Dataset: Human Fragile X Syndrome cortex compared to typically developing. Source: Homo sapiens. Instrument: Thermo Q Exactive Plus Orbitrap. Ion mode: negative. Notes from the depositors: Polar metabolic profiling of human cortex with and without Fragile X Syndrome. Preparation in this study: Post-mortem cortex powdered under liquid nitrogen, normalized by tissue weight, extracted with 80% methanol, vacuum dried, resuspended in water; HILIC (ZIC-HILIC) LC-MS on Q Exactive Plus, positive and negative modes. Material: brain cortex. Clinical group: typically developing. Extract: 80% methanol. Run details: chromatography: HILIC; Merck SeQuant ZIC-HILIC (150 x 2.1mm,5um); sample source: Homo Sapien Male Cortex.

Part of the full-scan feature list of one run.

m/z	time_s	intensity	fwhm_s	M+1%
820.571	93	5.0e4	14	-
780.937	93	4.9e4	6	-
87.383	93	4.8e4	7	-
326.188	94	4.4e5	22	11
908.642	94	1.4e5	22	-
762.945	94	1.3e5	13	-
92.997	94	9.7e4	6	-
741.922	94	5.5e4	7	-
342.248	94	5.3e4	20	31
337.206	94	4.7e4	20	-
555.273	94	2.4e5	21	-
634.999	94	4.9e4	10	77
608.321	94	4.5e4	30	39
507.273	95	1.3e5	20	28
94.554	95	1.2e5	9	-
859.476	95	6.4e4	6	-
843.463	95	6.3e4	6	90
279.164	95	6.2e4	12	-
299.259	95	6.0e4	23	-
835.446	95	6.0e4	6	-
94.610	95	5.3e4	6	-
309.174	96	1.8e5	17	16
342.265	96	1.6e5	20	-
327.180	96	1.1e5	27	-
584.358	96	1.0e5	32	29
566.643	96	5.7e4	7	99
341.196	96	5.6e4	35	-
303.200	96	4.8e4	20	-
397.226	96	4.5e4	20	-
307.195	96	4.3e4	18	-
103.499	97	3.8e5	6	-
800.466	97	2.0e5	22	57
257.240	97	1.9e5	23	-
864.485	97	1.8e5	10	87
239.060	97	1.6e5	25	-
531.274	97	1.6e5	20	31
600.642	97	9.1e4	7	101
432.014	97	6.4e4	16	-
368.281	97	5.7e4	19	-
337.133	97	1.7e5	12	-
511.306	97	1.1e5	25	-
644.293	97	5.7e4	23	-
270.216	97	4.7e4	16	-
367.158	97	4.5e4	13	-
279.127	98	1.4e5	10	29
307.159	98	1.1e5	14	20
746.370	98	9.5e4	13	-
550.316	98	6.8e4	28	-
910.474	98	6.7e4	10	-
791.593	98	5.4e4	14	-
85.028	98	5.1e4	6	-
343.268	98	4.5e4	20	-
556.278	99	9.2e4	22	-
546.284	99	8.5e4	19	-
630.388	99	5.1e4	25	-
295.137	99	4.7e4	12	-
323.169	99	4.5e4	16	-
76.969	100	4.1e5	68	-
621.665	100	2.7e5	10	-
745.700	100	1.8e5	6	-
464.315	100	1.5e5	29	29
481.258	100	1.4e5	19	-
275.169	100	1.2e5	13	-
269.131	100	1.1e5	13	-
612.656	100	9.6e4	10	-
249.149	100	8.4e4	20	-
736.691	100	8.3e4	6	-
311.654	100	8.1e4	9	48
399.679	100	5.9e4	16	30
634.664	100	4.3e4	10	-
341.180	100	4.2e4	12	-
251.096	100	2.5e5	9	12
643.290	100	1.8e5	20	-
261.646	100	1.7e5	23	24
281.143	100	1.4e5	10	-
355.161	100	1.1e5	20	39
544.268	100	1.0e5	22	-
630.339	100	6.5e4	26	-
309.154	100	5.1e4	17	25
269.085	100	4.3e4	10	-
102.056	101	4.5e5	6	-
103.669	101	3.7e5	14	-
103.611	101	3.0e5	10	-
102.112	101	2.2e5	11	-
958.519	101	1.8e5	16	134
944.503	101	1.6e5	10	94
972.535	101	1.5e5	24	78
533.289	101	1.1e5	22	27
622.000	101	1.0e5	16	-
369.174	101	9.0e4	15	-
102.110	101	6.9e4	12	-
233.002	101	6.8e4	10	-
327.164	101	6.7e4	13	-
105.115	101	6.3e4	24	-
102.167	101	6.2e4	6	-
232.876	101	6.1e4	9	-
229.373	101	5.3e4	9	-
233.127	101	5.2e4	9	-
863.567	101	5.2e4	7	-
918.104	101	4.9e4	9	-
344.035	101	4.9e4	6	-
254.698	101	4.2e4	6	-
277.145	101	4.2e4	13	-
621.302	102	1.6e5	23	-
484.277	102	1.2e5	23	-
252.073	102	8.6e4	10	-
455.242	102	5.6e4	16	-
243.116	102	4.8e4	13	-
548.301	102	4.2e4	23	31
101.942	103	3.1e5	16	-
903.465	103	2.0e5	13	98
585.305	103	1.5e5	23	35
918.058	103	1.4e5	13	-
746.036	103	1.3e5	11	-
284.223	103	1.2e5	15	-
951.511	103	8.6e4	11	-
965.526	103	7.9e4	7	-
943.490	103	7.3e4	9	-
255.070	103	6.4e4	9	-
105.059	103	6.0e4	24	-
630.674	103	5.8e4	13	-
622.334	103	5.1e4	14	-
273.080	103	1.0e5	11	-
599.361	103	6.2e4	13	-
583.326	103	4.8e4	20	-
255.197	103	4.3e4	14	-
248.582	104	2.7e5	13	-
940.501	104	2.5e5	13	78
152.995	104	1.7e5	27	-
131.035	104	1.6e5	9	-
271.228	104	1.3e5	18	-
496.268	104	1.2e5	18	-
249.078	104	9.5e4	11	-
336.128	104	9.5e4	11	-
570.279	104	8.8e4	27	-
221.154	104	7.2e4	23	-
595.290	104	7.0e4	22	30
241.181	104	6.4e4	17	-
630.004	104	5.9e4	27	-
279.614	104	4.5e4	10	-
241.072	104	2.4e5	14	29
260.638	104	1.2e5	17	-
462.299	104	9.1e4	28	36
500.279	104	8.8e4	28	24
236.096	104	8.2e4	9	-
398.266	104	6.8e4	16	-
287.106	104	4.2e4	11	-
185.154	106	3.6e5	13	-
452.279	106	3.1e5	25	24
101.998	106	2.5e5	9	-
185.081	106	1.4e5	39	-
105.045	106	1.4e5	16	-
233.154	106	1.4e5	13	-
134.035	106	1.2e5	16	-
483.319	106	1.1e5	19	37
244.138	106	1.1e5	11	-
351.218	106	9.8e4	14	36
942.486	106	8.7e4	22	-
960.530	106	8.6e4	23	-
910.975	106	7.7e4	10	-
283.192	106	6.0e4	11	-
311.223	106	5.2e4	16	-
518.163	106	5.8e4	13	-
313.239	106	5.5e4	19	-
335.223	106	4.5e4	16	-
288.128	106	4.3e4	9	-
587.308	107	1.7e5	7	-
167.143	107	1.2e5	11	-
195.138	107	9.9e4	13	-
587.642	107	7.9e4	9	-
81.044	107	6.7e4	13	-
243.196	107	4.8e4	10	-
480.310	107	3.4e5	30	28
586.638	107	3.1e5	7	93
241.054	107	6.7e4	9	-
285.134	107	6.3e4	27	-
227.165	107	6.2e4	16	-
285.207	107	5.5e4	16	-
375.218	107	4.6e4	11	-
624.316	107	4.4e4	27	-
494.252	107	4.3e4	20	-
319.140	108	3.9e5	9	17
225.149	108	1.2e5	14	-
880.463	108	1.1e5	6	70
255.124	108	1.1e5	13	-
239.129	108	1.0e5	22	-
436.283	108	1.0e5	24	28
238.077	108	9.2e4	10	-
942.989	108	8.2e4	16	-
154.063	108	8.1e4	7	-
437.268	108	7.2e4	32	-
254.623	108	7.0e4	14	-
234.064	108	6.0e4	14	-
263.129	108	4.7e4	9	-
311.150	108	4.2e4	27	-
478.294	109	2.5e5	27	-
582.342	109	2.1e5	29	29
435.252	109	1.6e5	28	32
353.199	109	9.0e4	30	22
375.113	109	8.6e4	14	-
595.982	109	7.6e4	9	136
329.190	109	7.3e4	10	-
494.326	109	5.6e4	24	30
293.140	109	4.6e4	11	-
554.310	109	4.6e4	19	-
233.039	110	4.1e5	18	12
741.041	110	3.7e5	10	99
409.236	110	3.5e5	22	26
81.338	110	2.6e5	7	-
472.166	110	2.2e5	12	26
212.137	110	1.2e5	11	-
169.123	110	1.1e5	13	-
367.213	110	1.1e5	14	35
256.101	110	1.0e5	13	-
731.025	110	8.9e4	6	132
727.026	110	8.7e4	7	-
188.111	110	8.7e4	7	-
81.413	110	7.7e4	7	-
81.337	110	6.9e4	9	-
270.117	110	6.4e4	9	-
255.160	110	5.8e4	19	-
223.134	110	5.7e4	19	-
391.213	110	5.6e4	16	-
509.157	110	6.5e4	14	-
236.078	110	5.4e4	7	-
383.208	110	5.1e4	19	-
213.149	111	3.1e5	13	-
249.113	111	2.8e5	9	12
165.040	111	2.7e5	14	-
187.133	111	1.2e5	13	-
724.026	111	1.1e5	9	-
121.040	111	1.1e5	59	-
80.300	111	9.8e4	9	-
225.113	111	9.5e4	19	-
721.682	111	9.1e4	7	89
80.263	111	8.9e4	9	-
353.234	111	8.9e4	13	-
406.148	111	8.8e4	10	19
80.337	111	6.7e4	6	-
791.593	111	6.1e4	13	-
164.115	111	5.3e4	6	-
191.107	111	5.2e4	9	-
727.694	111	4.7e4	6	-
269.176	111	4.2e4	13	-
155.107	113	1.2e5	20	-
261.015	113	9.0e4	10	-
107.043	113	7.9e4	10	-
153.055	113	7.2e4	7	-
101.023	113	6.2e4	10	-
213.078	113	5.3e4	7	-
167.107	113	4.4e4	9	-
287.187	113	4.2e4	9	-
227.038	113	5.5e4	9	-
528.294	113	4.1e4	16	-
241.108	114	2.9e5	14	15
113.060	114	2.0e5	17	-
202.090	114	1.4e5	9	-
137.060	114	1.2e5	19	-
199.133	114	1.2e5	13	-
177.091	114	1.1e5	10	-
221.082	114	9.1e4	7	-
258.117	114	8.7e4	8	-
271.119	114	8.3e4	19	-
329.234	114	7.9e4	14	-
469.172	114	7.3e4	14	-
121.065	114	6.5e4	9	-
259.112	114	5.9e4	9	-
393.229	114	4.7e4	16	-
223.097	114	2.6e5	8	17
155.070	116	4.2e5	13	11
227.129	116	2.5e5	13	-
99.044	116	1.9e5	14	-
273.135	116	1.2e5	16	-
215.165	116	1.2e5	16	-
153.091	116	1.1e5	22	-
95.049	116	9.7e4	11	-
217.108	116	9.1e4	9	-
966.532	116	8.6e4	16	94
317.161	116	8.3e4	16	-
73.028	116	6.5e4	16	-
113.054	116	6.2e4	6	-
134.046	116	6.1e4	10	-
314.144	116	5.4e4	16	-
257.176	116	4.4e4	32	-
326.001	116	1.5e5	9	-
617.331	116	1.0e5	13	33
241.144	116	8.8e4	19	-
542.106	116	7.2e4	13	-
344.052	116	6.4e4	7	-
328.213	116	5.0e4	10	-
343.131	116	4.9e4	7	-
448.307	116	4.2e4	11	-
374.176	117	1.6e5	9	22
87.007	117	9.5e4	17	-
199.007	117	5.6e4	6	-
177.128	117	5.5e4	6	-
179.107	117	5.5e4	7	-
238.108	117	4.7e4	14	-
337.123	117	4.2e4	7	-
303.138	118	4.3e5	7	15
109.039	118	3.8e5	20	-
171.067	118	1.5e5	6	-
576.352	118	1.5e5	10	32
82.028	118	1.5e5	59	-
224.061	118	1.2e5	7	-
372.214	118	1.0e5	7	-
301.159	118	6.9e4	7	-
311.140	118	6.2e4	10	-
369.213	118	4.2e4	10	-
557.330	119	3.3e5	22	23
541.175	119	6.8e4	3	-
562.190	119	6.5e4	4	-
259.155	119	6.0e4	10	-
603.324	119	4.9e4	10	-
79.744	120	2.4e5	4	-
79.956	120	1.9e5	11	-
185.117	120	1.3e5	17	-
211.097	120	1.0e5	10	-
139.075	120	9.0e4	10	-
259.119	120	8.6e4	13	-
490.057	120	8.3e4	6	-
340.224	120	7.6e4	9	-
374.082	120	7.4e4	5	-
111.044	120	7.3e4	11	-
360.160	120	6.9e4	6	-
229.108	120	6.9e4	9	-
352.058	120	5.4e4	9	-
391.286	120	5.3e4	10	-
305.161	120	4.3e4	7	-
514.285	120	1.9e5	10	33
246.081	120	6.6e4	4	-
560.229	120	6.3e4	6	-
445.191	120	5.6e4	13	-
288.620	120	5.4e4	10	-
78.818	121	4.6e5	4	-
631.797	121	4.3e5	3	99
130.086	121	3.4e5	79	-
263.628	121	2.8e5	6	28
188.006	121	2.5e5	13	-
88.039	121	2.3e5	98	-
141.091	121	1.9e5	13	-
559.298	121	1.8e5	9	31
369.228	121	1.3e5	16	-
305.187	121	1.2e5	6	-
639.056	121	9.1e4	4	-
329.161	121	7.9e4	17	-
541.275	121	7.8e4	3	63
357.192	121	5.7e4	17	-
329.198	121	5.1e4	6	-
699.006	122	3.5e5	4	76
625.039	122	3.2e5	5	-
624.788	122	2.1e5	4	109
228.160	122	1.5e5	5	-
431.229	122	1.3e5	7	-
321.095	122	9.4e4	6	-
625.542	122	8.6e4	5	-
538.018	122	8.4e4	7	-
301.121	122	7.4e4	7	-
528.264	122	6.3e4	7	-
581.331	122	6.1e4	9	-
481.220	122	6.1e4	7	-
331.177	122	5.3e4	19	-
540.941	122	4.6e4	13	-
290.088	123	4.7e5	6	16
177.055	123	4.6e5	6	-
113.096	123	3.9e5	6	-
718.094	123	3.6e5	6	-
558.260	123	3.6e5	4	-
261.128	123	3.4e5	6	-
159.102	123	3.4e5	9	-
723.696	123	3.3e5	9	150
745.052	123	3.0e5	6	76
91.029	123	2.8e5	6	-
78.743	123	2.8e5	6	-
78.706	123	2.8e5	6	-
735.709	123	2.8e5	7	191
247.047	123	2.7e5	5	-
628.553	123	2.6e5	4	-
819.721	123	2.3e5	6	-
718.081	123	2.3e5	6	-
581.184	123	2.2e5	6	27
407.281	123	2.2e5	6	28
80.820	123	2.2e5	4	-
717.975	123	2.2e5	6	-
235.117	123	2.1e5	3	-
315.145	123	1.9e5	7	-
279.081	123	1.9e5	6	-
173.118	123	1.8e5	7	-
726.699	123	1.8e5	7	-
731.371	123	1.6e5	6	-
740.714	123	1.6e5	6	-
80.858	123	1.5e5	6	-
488.125	123	1.5e5	6	-
127.075	123	1.4e5	6	-
550.285	123	1.4e5	9	87
201.113	123	1.3e5	14	-
820.053	123	1.3e5	6	-
541.446	123	1.3e5	3	-
145.086	123	1.1e5	7	-
112.984	123	1.1e5	198	-
